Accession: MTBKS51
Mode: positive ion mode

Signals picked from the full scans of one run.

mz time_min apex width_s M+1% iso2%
318.036 1.20 4.3e1 11 - -
263.010 1.23 9.2e1 4 - -
256.076 1.23 6.6e1 3 - -
124.038 1.23 6.5e1 4 - -
157.017 1.24 3.6e1 9 - -
158.960 1.26 4.5e1 11 - -
356.145 1.30 4.1e1 3 - -
348.049 1.31 9.4e1 6 25 -
115.039 1.31 5.9e1 3 - -
139.047 1.33 4.0e1 4 - -
318.031 1.33 3.9e1 4 - -
307.073 1.33 3.6e1 4 - -
189.038 1.33 3.4e1 15 - -
124.039 1.33 3.4e1 4 - -
363.002 1.33 3.3e1 4 - -
292.081 1.34 3.5e1 12 - -
130.043 1.34 4.7e1 2 - -
157.013 1.36 3.6e1 8 - -
338.095 1.37 3.8e1 6 - -
128.951 1.37 3.4e1 36 - -
348.043 1.38 6.3e1 4 - -
263.015 1.41 3.2e1 4 - -
133.032 1.42 7.7e1 7 - -
346.040 1.42 4.6e1 4 - -
130.967 1.42 4.2e1 14 - -
974.164 1.42 3.6e1 4 - -
340.075 1.43 1.1e2 8 - -
150.057 1.44 1.2e2 6 - -
162.021 1.45 1.1e2 8 - -
615.159 1.45 1.0e2 5 - -
360.993 1.45 4.1e1 6 - -
615.147 1.45 7.1e1 7 - -
751.025 1.45 6.3e1 8 - -
233.057 1.46 1.3e2 8 16 7
735.061 1.46 1.0e2 9 33 40
697.111 1.46 8.9e1 6 32 -
251.067 1.46 7.0e1 8 - -
750.015 1.46 5.6e1 6 - -
308.513 1.47 9.4e1 4 - -
362.003 1.47 3.7e1 7 - -
387.940 1.48 5.5e1 4 - -
363.002 1.49 5.4e1 8 - -
699.111 1.49 3.3e1 6 - -
664.095 1.50 1.0e2 7 35 -
664.088 1.51 9.9e1 4 - -
428.005 1.51 5.4e1 5 - -
524.043 1.51 3.7e1 6 - -
158.961 1.52 6.5e1 18 - -
158.004 1.52 4.1e1 14 - -
231.097 1.52 3.3e1 4 - -
158.000 1.54 3.6e1 6 - -
277.028 1.55 3.9e1 4 - -
427.994 1.57 5.5e1 4 - -
196.045 1.58 4.9e1 5 - -
386.926 1.59 6.0e1 5 - -
413.963 1.59 4.3e1 4 - -
118.032 1.62 1.2e2 8 - -
304.037 1.62 3.4e1 9 - -
280.077 1.62 4.5e1 3 - -
334.003 1.63 7.5e1 9 - -
390.042 1.63 4.8e1 9 - -
723.022 1.63 3.7e1 7 - -
332.990 1.64 7.3e1 11 - -
318.033 1.64 7.1e1 7 - -
348.044 1.65 1.3e2 16 20 21
803.016 1.65 4.3e1 8 - -
870.934 1.65 4.1e1 8 50 65
849.005 1.65 3.4e1 4 - -
869.920 1.65 3.3e1 6 - -
314.945 1.66 3.6e1 6 - -
443.958 1.67 1.2e2 12 - -
326.962 1.67 8.8e1 6 - -
850.000 1.67 5.9e1 4 - -
357.975 1.67 4.6e1 4 - -
851.999 1.67 3.2e1 4 - -
386.931 1.67 7.7e1 9 - -
164.073 1.67 3.6e1 6 - -
735.014 1.67 3.5e1 7 - -
387.936 1.68 7.6e1 18 24 -
256.962 1.68 5.2e1 5 - -
211.962 1.69 1.1e2 7 14 24
228.965 1.69 9.7e1 8 27 -
294.093 1.70 4.7e1 19 - -
298.007 1.70 4.7e1 5 - -
228.003 1.70 4.2e1 7 - -
228.009 1.73 4.0e1 5 - -
186.957 1.75 3.9e1 7 - -
358.141 1.77 1.1e2 3 - -
270.094 1.79 6.4e1 4 - -
124.038 1.79 4.4e1 2 - -
145.049 1.84 3.7e1 4 - -
395.102 1.84 3.4e1 3 - -
309.022 1.85 6.4e1 5 - -
308.081 1.87 1.2e2 6 - -
346.043 1.87 5.1e1 3 - -
482.092 1.87 4.8e1 4 - -
308.574 1.87 3.3e1 4 - -
484.100 1.88 1.3e2 4 - -
136.075 1.88 1.1e2 4 - -
312.125 1.88 8.3e1 3 - -
